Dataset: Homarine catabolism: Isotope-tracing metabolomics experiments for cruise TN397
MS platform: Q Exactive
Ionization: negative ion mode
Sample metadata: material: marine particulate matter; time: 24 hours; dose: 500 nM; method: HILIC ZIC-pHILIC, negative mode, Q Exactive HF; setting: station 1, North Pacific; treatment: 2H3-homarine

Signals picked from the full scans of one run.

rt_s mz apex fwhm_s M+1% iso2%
1394 228.0698 5.6e4 43 - -
1394 183.0672 5.6e4 20 - -
1394 230.1047 4.5e4 7 - -
1395 123.0190 3.1e5 48 - -
1395 117.0198 1.7e5 6 - -
1395 176.0572 8.3e4 19 - -
1395 232.0840 8.0e4 29 - -
1395 163.0507 6.7e4 30 - -
1395 83.0321 6.5e4 10 - -
1395 164.0571 6.4e4 27 - -
1395 168.0773 6.1e4 41 - -
1395 121.0034 5.8e4 17 - -
1395 207.0885 5.5e4 62 - -
1395 153.0412 4.8e4 8 - -
1395 61.0275 4.7e4 7 - -
1395 210.0783 4.5e4 9 - -
1395 103.0291 4.3e4 18 - -
1395 209.0677 4.3e4 37 - -
1395 100.9982 4.0e4 28 - -
1395 132.0388 3.9e4 5 - -
1395 126.0381 3.9e4 22 - -
1395 128.0344 1.3e5 53 - -
1395 112.0029 8.5e4 12 - -
1395 190.9183 5.1e4 11 - -
1396 114.0551 4.7e4 23 - -
1397 93.0195 6.4e4 17 - -
1397 264.9114 3.9e4 8 - -
1399 99.0553 8.6e4 25 - -
1399 144.0196 5.5e4 24 - -
1399 164.0653 5.2e4 18 - -
1399 145.0401 4.3e4 10 - -
1400 117.0197 1.5e5 5 - -
1400 192.0775 6.7e4 52 - -
1400 99.0270 6.4e4 31 - -
1401 112.9983 1.5e5 173 - -
1401 207.9530 5.9e4 61 - -
1402 191.0933 4.6e4 16 - -
1404 117.0199 1.4e5 6 - -
1404 148.0621 5.0e4 7 - -
1404 93.0195 4.3e4 19 - -
1404 136.0396 4.0e4 6 - -
1404 108.0212 3.9e4 7 - -
1405 61.0088 1.6e5 31 - -
1405 61.9982 8.0e4 6 - -
1405 61.0431 5.3e4 11 - -
1405 110.0369 4.4e4 6 - -
1405 88.9870 4.3e4 25 - -
1406 116.9276 2.4e5 43 - -
1406 181.0726 6.7e4 23 - -
1406 126.0664 4.0e4 6 - -
1407 191.9752 8.1e4 42 - -
1407 213.0736 7.4e4 6 - -
1407 121.0034 6.0e4 20 - -
1408 96.9764 4.7e4 25 - -
1408 131.9904 4.3e4 15 - -
1409 61.0266 5.9e4 12 - -
1412 174.9406 4.8e4 24 - -
1412 220.0838 4.0e4 13 - -
1413 127.0503 2.5e5 78 - -
1413 165.0299 4.6e4 11 - -
1413 125.0541 4.1e4 11 - -
1414 94.9920 2.6e5 52 - -
1414 61.0270 8.2e4 10 - -
1414 158.0159 4.1e4 8 - -
1414 92.9663 4.0e4 27 - -
1415 221.0679 4.6e4 18 - -
1415 135.9818 4.1e4 13 - -
1416 214.0809 7.1e4 23 - -
1416 77.0134 5.8e4 6 - -
1416 185.0463 5.0e4 28 - -
1417 192.0411 4.8e4 6 - -
1417 169.0514 4.1e4 12 - -
1417 143.0706 3.9e4 15 - -
1418 138.9136 5.0e4 41 - -
1418 115.0058 4.7e4 35 - -
1418 108.0212 4.4e4 8 - -
1418 109.0148 4.0e4 8 - -
1419 96.0080 4.0e5 42 - -
1419 66.0166 6.1e4 14 - -
1419 146.0545 4.4e4 7 - -
1420 96.9590 4.1e5 4 - -
1420 87.0076 3.3e5 63 - -
1420 61.0088 1.7e5 16 - -
1420 117.0196 1.2e5 9 - -
1420 103.0291 4.1e4 20 - -
1421 61.0015 2.0e5 9 - -
1421 164.0653 5.4e4 16 - -
1421 207.0522 5.1e4 8 - -
1421 117.0033 4.7e4 44 - -
1421 206.0682 4.2e4 41 - -
1424 138.0380 4.4e4 13 - -
1425 100.0029 2.1e5 17 - -
1425 111.9880 5.9e4 18 - -
1425 191.0934 5.1e4 8 - -
1425 174.0780 3.9e4 12 - -
1426 61.0271 8.5e4 28 - -
1426 199.0622 5.3e4 28 - -
1427 61.0359 9.4e4 57 - -
1428 61.0431 5.5e4 6 - -
1428 190.9183 4.8e4 17 - -
